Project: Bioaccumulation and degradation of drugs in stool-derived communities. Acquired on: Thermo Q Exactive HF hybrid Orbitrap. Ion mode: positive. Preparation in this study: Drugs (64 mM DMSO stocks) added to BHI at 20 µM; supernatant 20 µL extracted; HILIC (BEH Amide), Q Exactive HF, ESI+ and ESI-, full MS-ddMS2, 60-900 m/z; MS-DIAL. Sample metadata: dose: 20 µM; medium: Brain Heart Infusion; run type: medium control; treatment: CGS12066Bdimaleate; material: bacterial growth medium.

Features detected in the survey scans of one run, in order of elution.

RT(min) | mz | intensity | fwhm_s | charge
2.20 | 153.0540 | 2.0e6 | 2 | -
2.20 | 376.1607 | 1.7e6 | 2 | -
2.20 | 258.1087 | 1.7e6 | 2 | -
2.20 | 548.2581 | 1.5e6 | 2 | -
2.20 | 461.3340 | 1.3e6 | 2 | 1
2.20 | 236.1759 | 1.3e6 | 2 | -
2.20 | 225.0871 | 1.3e6 | 2 | -
2.20 | 181.0972 | 1.2e6 | 4 | -
2.20 | 378.1661 | 1.0e6 | 2 | -
2.20 | 547.2981 | 1.0e6 | 2 | -
2.20 | 428.2506 | 9.3e5 | 2 | 1
2.20 | 414.2350 | 8.9e5 | 2 | -
2.20 | 355.1613 | 7.7e5 | 2 | -
2.20 | 99.3007 | 7.6e5 | 2 | -
2.20 | 358.2085 | 7.4e5 | 2 | -
2.20 | 241.1546 | 7.4e5 | 3 | -
2.20 | 351.2023 | 7.3e5 | 2 | -
2.20 | 210.1352 | 7.0e5 | 2 | -
2.20 | 259.1290 | 6.9e5 | 4 | -
2.20 | 519.2931 | 6.8e5 | 2 | -
2.20 | 240.1231 | 6.2e5 | 2 | -
2.20 | 170.0925 | 5.7e5 | 2 | -
2.20 | 441.2461 | 5.6e5 | 2 | -
2.20 | 99.3027 | 5.4e5 | 2 | -
2.20 | 379.1975 | 5.3e5 | 2 | -
2.20 | 477.2712 | 5.0e5 | 5 | -
2.20 | 135.0303 | 4.9e5 | 2 | -
2.20 | 724.4002 | 4.8e5 | 3 | -
2.20 | 62.0357 | 4.7e5 | 2 | -
2.20 | 394.1770 | 4.4e5 | 2 | -
2.20 | 720.3821 | 4.2e5 | 2 | -
2.20 | 415.2190 | 4.2e5 | 7 | -
2.20 | 282.1816 | 3.8e5 | 2 | -
2.20 | 228.1345 | 3.8e5 | 2 | -
2.20 | 314.2077 | 3.8e5 | 1 | -
2.20 | 540.3397 | 3.4e5 | 3 | -
2.21 | 251.1141 | 3.6e6 | 2 | 1
2.21 | 185.1286 | 2.8e6 | 2 | 1
2.21 | 239.1391 | 2.0e6 | 3 | -
2.21 | 271.1653 | 1.7e6 | 2 | 1
2.21 | 604.3458 | 1.6e6 | 3 | 1
2.21 | 209.1286 | 1.5e6 | 2 | -
2.21 | 240.1707 | 1.4e6 | 2 | -
2.21 | 140.0819 | 1.3e6 | 2 | -
2.21 | 88.0761 | 1.2e6 | 3 | -
2.21 | 268.1041 | 1.2e6 | 2 | -
2.21 | 335.1462 | 1.1e6 | 2 | -
2.21 | 258.1339 | 9.9e5 | 3 | -
2.21 | 346.2340 | 9.8e5 | 4 | -
2.21 | 232.1677 | 8.2e5 | 4 | -
2.21 | 441.2235 | 8.1e5 | 4 | -
2.21 | 302.1712 | 7.4e5 | 3 | -
2.21 | 232.1290 | 6.9e5 | 3 | -
2.21 | 150.0584 | 6.7e5 | 14 | -
2.21 | 185.0922 | 6.6e5 | 2 | -
2.21 | 182.0813 | 6.5e5 | 3 | -
2.21 | 279.1012 | 6.0e5 | 2 | -
2.21 | 264.2436 | 5.9e5 | 2 | -
2.21 | 172.9565 | 5.4e5 | 4 | -
2.21 | 350.2076 | 5.3e5 | 3 | -
2.21 | 189.1235 | 5.2e5 | 3 | -
2.21 | 183.0765 | 5.1e5 | 3 | -
2.21 | 123.0555 | 4.9e5 | 4 | -
2.21 | 236.0590 | 4.7e5 | 2 | -
2.21 | 145.1337 | 4.3e5 | 2 | -
2.21 | 689.4351 | 2.5e6 | 3 | 1
2.21 | 404.1331 | 2.5e6 | 2 | -
2.21 | 358.1428 | 1.9e6 | 4 | 1
2.21 | 235.0748 | 1.7e6 | 3 | -
2.21 | 484.3130 | 8.8e5 | 2 | 1
2.21 | 429.2347 | 8.6e5 | 2 | -
2.21 | 279.6681 | 5.3e5 | 2 | -
2.21 | 199.1079 | 5.0e5 | 4 | -
2.21 | 250.1189 | 4.5e5 | 3 | -
2.21 | 368.2181 | 4.0e5 | 4 | -
2.21 | 553.2985 | 3.4e5 | 5 | -
2.21 | 318.1660 | 3.3e5 | 4 | -
2.21 | 188.1393 | 3.3e5 | 2 | -
2.22 | 344.1817 | 2.5e6 | 2 | 1
2.22 | 225.1235 | 1.3e6 | 5 | -
2.22 | 193.0972 | 7.0e5 | 2 | -
2.22 | 291.1341 | 4.2e5 | 2 | -
2.22 | 653.3396 | 4.0e5 | 3 | -
2.22 | 266.1138 | 3.9e5 | 3 | -
2.22 | 132.5722 | 3.7e5 | 2 | -
2.23 | 233.1034 | 1.9e6 | 2 | -
2.23 | 345.2212 | 1.3e6 | 3 | 2
2.23 | 203.1293 | 1.2e6 | 2 | -
2.23 | 233.1761 | 8.2e5 | 5 | -
2.23 | 162.0762 | 6.4e5 | 3 | -
2.23 | 228.1231 | 6.2e5 | 2 | -
2.23 | 483.2872 | 4.1e5 | 3 | -
2.23 | 265.6526 | 3.8e5 | 2 | -
2.23 | 272.1241 | 3.3e5 | 2 | -
2.23 | 86.0968 | 3.9e6 | 8 | 1
2.23 | 343.1878 | 3.0e6 | 2 | -
2.23 | 338.1824 | 2.1e6 | 3 | 1
2.23 | 419.2321 | 1.7e6 | 3 | 1
2.23 | 329.1498 | 1.2e6 | 2 | -
2.23 | 474.2351 | 9.6e5 | 2 | 1
2.23 | 317.1820 | 9.2e5 | 3 | -
2.23 | 303.2110 | 4.1e5 | 4 | -
2.24 | 713.0672 | 3.8e6 | 2 | 1
2.24 | 711.0704 | 3.0e6 | 3 | 1
2.24 | 63.5395 | 3.0e6 | 1 | -
2.24 | 717.0614 | 1.7e6 | 2 | -
2.24 | 709.0732 | 1.7e6 | 2 | -
2.24 | 279.0978 | 1.1e6 | 2 | -
2.24 | 719.0579 | 7.2e5 | 2 | -
2.24 | 444.0571 | 5.9e5 | 2 | -
2.24 | 446.0541 | 5.5e5 | 3 | -
2.24 | 226.1185 | 5.0e5 | 2 | -
2.24 | 338.0504 | 5.0e5 | 2 | -
2.24 | 707.0756 | 4.6e5 | 1 | -
2.24 | 340.0474 | 4.2e5 | 2 | -
2.24 | 497.0602 | 3.6e5 | 2 | -
2.24 | 448.0512 | 3.4e5 | 2 | -
2.25 | 132.0656 | 2.6e6 | 2 | -
2.25 | 146.0812 | 1.4e6 | 3 | -
2.25 | 185.0557 | 8.9e5 | 2 | -
2.25 | 229.0833 | 6.6e5 | 2 | -
2.25 | 130.0501 | 6.2e5 | 4 | -
2.25 | 63.7901 | 5.4e5 | 2 | -
2.25 | 136.0759 | 3.6e5 | 5 | -
2.25 | 202.0823 | 2.4e6 | 2 | -
2.25 | 160.1081 | 2.3e6 | 3 | -
2.25 | 247.1080 | 2.2e6 | 2 | -
2.25 | 375.1913 | 1.2e6 | 2 | -
2.25 | 157.1085 | 9.6e5 | 3 | -
2.26 | 273.1918 | 2.2e6 | 2 | -
2.26 | 63.7904 | 1.4e6 | 2 | -
2.26 | 490.2764 | 1.3e6 | 3 | -
2.26 | 159.1241 | 1.2e6 | 2 | -
2.26 | 253.0298 | 9.9e5 | 2 | -
2.26 | 63.7915 | 9.1e5 | 2 | -
2.26 | 371.1928 | 8.7e5 | 2 | -
2.26 | 332.1278 | 6.9e5 | 2 | -
2.26 | 427.2072 | 5.8e5 | 3 | -
2.26 | 321.1558 | 5.3e5 | 2 | -
2.26 | 167.1179 | 4.9e5 | 1 | -
2.26 | 375.2032 | 4.8e5 | 2 | -
2.26 | 233.1120 | 3.7e5 | 2 | -
2.27 | 141.1023 | 4.2e6 | 2 | -
2.27 | 216.0979 | 3.2e6 | 3 | -
2.27 | 227.1392 | 2.8e6 | 3 | 1
2.27 | 408.2241 | 2.1e6 | 2 | -
2.27 | 196.0969 | 2.0e6 | 2 | -
2.27 | 210.1006 | 1.9e6 | 2 | -
2.27 | 84.9117 | 1.5e6 | 2 | -
2.27 | 336.1920 | 1.1e6 | 4 | -
2.27 | 217.1181 | 1.0e6 | 2 | -
2.27 | 199.0716 | 9.9e5 | 3 | -
2.27 | 235.1439 | 9.6e5 | 2 | -
2.27 | 201.1236 | 7.0e5 | 2 | -
2.27 | 264.1450 | 6.9e5 | 5 | -
2.27 | 223.1077 | 6.3e5 | 2 | -
2.27 | 288.1558 | 6.3e5 | 2 | -
2.27 | 417.2166 | 5.6e5 | 5 | -
2.27 | 180.1019 | 5.1e5 | 1 | -
2.27 | 86.9091 | 4.9e5 | 2 | -
2.27 | 464.2608 | 3.5e5 | 2 | -
2.27 | 260.1430 | 3.8e6 | 2 | -
2.27 | 287.1716 | 2.1e6 | 2 | -
2.27 | 189.1135 | 8.2e5 | 2 | -
2.27 | 268.2022 | 6.6e5 | 2 | -
2.27 | 213.1598 | 6.0e5 | 2 | -
2.28 | 499.1990 | 3.8e6 | 3 | -
2.28 | 84.0812 | 2.8e6 | 2 | -
2.28 | 477.2380 | 2.0e6 | 2 | -
2.28 | 206.0948 | 1.7e6 | 2 | -
2.28 | 269.1262 | 1.6e6 | 2 | -
2.28 | 515.1942 | 1.5e6 | 2 | -
2.28 | 354.9420 | 1.0e6 | 2 | -
2.28 | 601.3352 | 1.0e6 | 2 | -
2.28 | 96.3098 | 9.6e5 | 2 | -
2.28 | 105.7987 | 8.3e5 | 2 | -
2.28 | 146.0602 | 3.9e6 | 2 | -
2.28 | 210.1286 | 3.1e6 | 2 | -
2.28 | 159.0919 | 3.1e6 | 2 | -
2.28 | 144.0810 | 3.0e6 | 3 | -
2.28 | 145.1085 | 2.1e6 | 3 | -
2.28 | 553.3348 | 1.9e6 | 6 | 1
2.28 | 132.0810 | 1.8e6 | 1 | -
2.28 | 591.2906 | 1.8e6 | 3 | -
2.28 | 204.0424 | 1.5e6 | 1 | -
2.28 | 215.1391 | 1.4e6 | 2 | -
2.28 | 535.0885 | 9.7e5 | 2 | -
2.28 | 320.1718 | 9.3e5 | 2 | -
2.28 | 96.3117 | 7.2e5 | 2 | -
2.28 | 211.1444 | 6.8e5 | 4 | -
2.28 | 104.0627 | 6.6e5 | 1 | -
2.28 | 712.4144 | 6.0e5 | 2 | -
2.28 | 272.1607 | 5.9e5 | 3 | -
2.28 | 118.4568 | 3.5e5 | 3 | -
2.29 | 112.8960 | 3.8e6 | 3 | -
2.29 | 91.0546 | 2.7e6 | 2 | -
2.29 | 484.0444 | 2.4e6 | 2 | -
2.29 | 207.1129 | 1.6e6 | 2 | -
2.29 | 121.0780 | 1.5e6 | 2 | -
2.29 | 77.0396 | 1.5e6 | 2 | -
2.29 | 190.0863 | 1.4e6 | 2 | -
2.29 | 166.6877 | 1.2e6 | 2 | -
2.29 | 93.0703 | 9.6e5 | 2 | -
2.29 | 119.0732 | 9.5e5 | 1 | -
2.29 | 192.0954 | 8.2e5 | 3 | -
2.29 | 148.0758 | 7.6e5 | 2 | -
2.29 | 105.0702 | 6.0e5 | 2 | -
2.29 | 171.1127 | 5.7e5 | 2 | -
2.30 | 457.1963 | 2.7e6 | 2 | -
2.30 | 252.0457 | 2.0e6 | 3 | -
2.30 | 315.1819 | 1.5e6 | 2 | -
2.30 | 545.1182 | 1.3e6 | 2 | -
2.30 | 114.8931 | 1.2e6 | 2 | -
2.30 | 315.9307 | 1.2e6 | 2 | -
2.30 | 240.1456 | 9.3e5 | 3 | -
2.30 | 60.4990 | 7.7e5 | 2 | -
2.30 | 409.9208 | 3.8e6 | 2 | -
2.30 | 282.0487 | 3.3e6 | 3 | -
2.30 | 124.9228 | 2.1e6 | 3 | -
2.30 | 130.0653 | 2.0e6 | 4 | -
2.30 | 404.1349 | 1.8e6 | 4 | -
2.30 | 244.0930 | 1.7e6 | 2 | -
2.30 | 327.9576 | 1.5e6 | 2 | -
2.30 | 331.1168 | 1.4e6 | 2 | -
2.30 | 112.0508 | 1.4e6 | 2 | -
2.30 | 146.1653 | 1.4e6 | 3 | -
2.30 | 302.1501 | 1.2e6 | 4 | -
2.30 | 537.1544 | 7.1e5 | 2 | -
2.31 | 131.1180 | 4.1e6 | 2 | -
2.31 | 206.8860 | 3.5e6 | 3 | -
2.31 | 411.0487 | 2.3e6 | 1 | -
2.31 | 433.2447 | 2.2e6 | 4 | 1
2.31 | 471.2009 | 1.6e6 | 3 | -
2.31 | 437.2162 | 1.3e6 | 4 | -
2.31 | 411.9190 | 1.3e6 | 2 | -
2.31 | 201.0889 | 1.2e6 | 4 | -
2.31 | 117.1024 | 1.1e6 | 2 | -
2.31 | 79.9902 | 9.6e5 | 3 | -
2.31 | 602.3662 | 8.6e5 | 2 | -
2.32 | 293.9734 | 1.8e6 | 2 | -
2.32 | 249.1270 | 1.0e6 | 2 | -
2.32 | 403.1487 | 8.1e5 | 2 | -
2.32 | 280.8186 | 5.1e5 | 3 | -
2.32 | 290.8473 | 4.7e6 | 3 | -
2.32 | 377.0644 | 4.6e6 | 2 | -
2.32 | 375.9367 | 4.3e6 | 2 | -
2.32 | 132.5283 | 3.2e6 | 2 | -
2.32 | 131.6776 | 3.0e6 | 2 | -
2.32 | 173.1286 | 2.9e6 | 2 | -
2.32 | 427.2188 | 2.3e6 | 2 | -
2.32 | 459.8981 | 2.1e6 | 2 | -
2.32 | 399.2603 | 2.0e6 | 7 | -
2.32 | 292.8453 | 1.4e6 | 2 | -
2.32 | 301.0951 | 1.4e6 | 5 | -
2.32 | 345.1844 | 1.3e6 | 2 | -
2.32 | 544.9869 | 1.1e6 | 2 | -
2.32 | 377.9346 | 8.9e5 | 2 | -
2.32 | 628.9480 | 8.1e5 | 2 | -
2.32 | 281.9462 | 5.6e5 | 2 | -
2.32 | 587.3189 | 4.9e5 | 3 | -
2.33 | 265.1120 | 3.6e6 | 2 | -
2.33 | 465.1750 | 1.5e6 | 2 | -
2.33 | 75.0322 | 7.4e5 | 2 | -
2.33 | 441.2348 | 7.1e5 | 2 | -
2.33 | 626.3092 | 6.2e5 | 3 | -
2.33 | 123.0557 | 3.9e5 | 3 | -
2.34 | 209.1286 | 2.2e6 | 5 | -
2.34 | 524.3082 | 1.8e6 | 4 | 1
2.34 | 431.2322 | 1.7e6 | 2 | -
2.34 | 242.1613 | 1.7e6 | 2 | -
2.34 | 305.0666 | 1.6e6 | 3 | -
2.34 | 195.1606 | 1.5e6 | 2 | -
2.34 | 334.1791 | 7.3e5 | 3 | -
2.34 | 107.0706 | 6.6e5 | 3 | -
2.34 | 300.0416 | 1.9e6 | 2 | -
2.34 | 359.2290 | 1.1e6 | 3 | -
2.34 | 548.3074 | 7.0e5 | 3 | -
2.34 | 391.2078 | 6.6e5 | 3 | -
2.34 | 728.4079 | 6.3e5 | 2 | -
2.34 | 469.1885 | 6.0e5 | 4 | -
2.34 | 125.0712 | 5.4e5 | 2 | -
2.34 | 264.1110 | 4.9e5 | 3 | -
2.35 | 295.1653 | 2.5e6 | 4 | 1
2.35 | 196.0969 | 2.0e6 | 2 | -
2.35 | 332.2182 | 1.5e6 | 8 | -
2.35 | 227.1392 | 1.4e6 | 2 | -
2.35 | 70.0661 | 1.2e6 | 2 | -
2.35 | 618.2588 | 1.2e6 | 2 | 1
2.36 | 330.1661 | 3.6e6 | 4 | -
2.36 | 203.2231 | 3.1e6 | 3 | -
2.36 | 326.1477 | 2.9e6 | 3 | -
2.36 | 550.7926 | 1.7e6 | 3 | 2
2.36 | 588.3500 | 1.5e6 | 3 | -
2.36 | 360.1918 | 1.3e6 | 2 | -
2.36 | 370.1741 | 1.2e6 | 3 | -
2.36 | 230.1520 | 1.0e6 | 3 | -
2.36 | 333.1212 | 6.6e5 | 3 | -
2.36 | 347.1924 | 3.4e5 | 2 | -
2.36 | 132.1121 | 2.2e6 | 5 | -
2.36 | 233.0436 | 2.1e6 | 2 | -
2.36 | 711.3606 | 1.9e6 | 2 | 2
2.36 | 368.1221 | 1.6e6 | 3 | -
2.36 | 631.3453 | 1.4e6 | 2 | -
2.36 | 239.1139 | 1.3e6 | 2 | -
2.36 | 384.1896 | 1.0e6 | 2 | -
2.36 | 600.2466 | 8.2e5 | 2 | -
2.36 | 366.2018 | 7.4e5 | 2 | -
2.36 | 213.1234 | 7.1e5 | 2 | -
2.36 | 169.0973 | 5.4e5 | 2 | -
2.36 | 393.7471 | 4.2e5 | 2 | -
2.37 | 182.0812 | 3.4e6 | 2 | -
2.37 | 144.1018 | 3.3e6 | 2 | -
2.37 | 360.1321 | 3.0e6 | 2 | -
2.37 | 212.1394 | 2.3e6 | 2 | -
2.37 | 461.2607 | 1.8e6 | 3 | -
2.37 | 160.0969 | 1.5e6 | 2 | -
2.37 | 270.1562 | 1.5e6 | 2 | -
2.37 | 356.1583 | 1.5e6 | 2 | -
2.37 | 479.2979 | 8.2e5 | 2 | -
2.37 | 313.1435 | 7.1e5 | 3 | -
2.37 | 562.2904 | 6.6e5 | 2 | -
2.37 | 226.2174 | 5.9e5 | 3 | -
2.38 | 313.1275 | 3.6e6 | 2 | -
2.38 | 839.4479 | 1.9e6 | 2 | -
2.38 | 617.3293 | 1.8e6 | 2 | -
2.38 | 358.1196 | 1.6e6 | 2 | -
2.38 | 227.1521 | 1.3e6 | 2 | -
2.38 | 204.1231 | 9.0e5 | 2 | -
2.38 | 876.4011 | 7.7e5 | 2 | -
2.38 | 150.0583 | 6.0e5 | 2 | -
2.38 | 329.1819 | 3.8e6 | 2 | -
2.38 | 275.1714 | 3.3e6 | 2 | -
2.38 | 320.1637 | 3.1e6 | 2 | -
2.38 | 859.3955 | 1.5e6 | 2 | -
2.38 | 300.1918 | 8.5e5 | 2 | -
2.39 | 553.2984 | 3.2e6 | 3 | 1
2.39 | 326.2075 | 2.8e6 | 4 | -
2.39 | 104.0708 | 1.9e6 | 4 | -
2.39 | 821.4397 | 1.8e6 | 3 | -
2.39 | 117.7253 | 1.2e6 | 3 | -
2.39 | 255.1338 | 8.8e5 | 4 | -
2.40 | 249.1269 | 4.0e6 | 3 | -
2.40 | 257.1474 | 2.8e6 | 2 | -
2.40 | 140.0682 | 1.9e6 | 4 | -
2.40 | 187.1078 | 1.0e6 | 3 | -
2.40 | 462.3036 | 4.6e6 | 2 | -
2.40 | 443.2863 | 3.2e6 | 2 | -
2.40 | 236.1623 | 2.4e6 | 2 | -
2.41 | 70.0657 | 2.3e6 | 2 | -
2.41 | 417.2708 | 1.4e6 | 2 | -
2.41 | 527.3189 | 1.3e6 | 2 | -
2.42 | 62.0606 | 4.5e6 | 2 | -
2.42 | 292.1657 | 4.2e6 | 2 | -
2.42 | 97.0764 | 1.9e6 | 2 | -
2.42 | 635.3398 | 3.9e6 | 4 | 1
2.42 | 326.1481 | 3.4e6 | 3 | -
2.42 | 673.2961 | 2.4e6 | 3 | -
2.42 | 614.3061 | 2.2e6 | 4 | -
2.42 | 300.1919 | 2.1e6 | 2 | -
2.42 | 199.1887 | 7.2e5 | 5 | -
2.43 | 805.3914 | 3.1e6 | 2 | 1
2.43 | 600.2470 | 3.0e6 | 2 | -
2.43 | 518.2648 | 1.9e6 | 2 | -
2.43 | 510.3287 | 1.7e6 | 2 | -
2.43 | 876.4018 | 1.5e6 | 1 | -
2.43 | 243.1089 | 1.4e6 | 2 | -
2.43 | 145.0972 | 1.1e6 | 2 | -
2.43 | 64.0382 | 9.8e5 | 3 | -
2.43 | 399.2606 | 7.9e5 | 2 | -
2.44 | 102.0553 | 4.2e6 | 2 | -
2.44 | 747.3388 | 3.1e6 | 2 | 1
2.44 | 276.1346 | 2.5e6 | 2 | -
2.44 | 146.0812 | 2.1e6 | 2 | -
2.44 | 417.2136 | 2.0e6 | 3 | 1
2.44 | 224.1395 | 1.8e6 | 2 | -
2.44 | 61.0113 | 1.7e6 | 2 | -
2.44 | 100.0760 | 1.4e6 | 3 | -
2.44 | 254.1611 | 1.4e6 | 3 | -
2.44 | 486.2926 | 1.4e6 | 2 | -
2.44 | 419.7266 | 1.3e6 | 2 | -
2.44 | 554.3323 | 1.3e6 | 2 | -
2.44 | 87.0267 | 1.2e6 | 2 | -
2.44 | 450.2446 | 1.1e6 | 3 | -
2.44 | 814.4559 | 1.1e6 | 2 | -
2.44 | 357.1769 | 1.0e6 | 4 | -
2.44 | 345.2132 | 9.8e5 | 4 | -
2.44 | 284.1969 | 9.2e5 | 2 | -
2.44 | 102.1280 | 8.7e5 | 5 | -
2.44 | 371.1928 | 8.3e5 | 2 | -
2.44 | 241.1548 | 8.1e5 | 3 | -
2.44 | 148.0429 | 6.7e5 | 2 | -
2.44 | 166.0533 | 5.9e5 | 2 | -
2.44 | 303.1555 | 5.5e5 | 2 | -
2.44 | 553.3347 | 2.0e6 | 3 | -
2.44 | 796.3643 | 1.9e6 | 3 | -
2.44 | 242.1136 | 1.9e6 | 3 | -
2.44 | 141.0820 | 1.5e6 | 2 | -
2.44 | 306.1472 | 1.2e6 | 3 | -
2.44 | 151.0552 | 1.1e6 | 2 | -
2.44 | 314.2075 | 1.1e6 | 2 | -
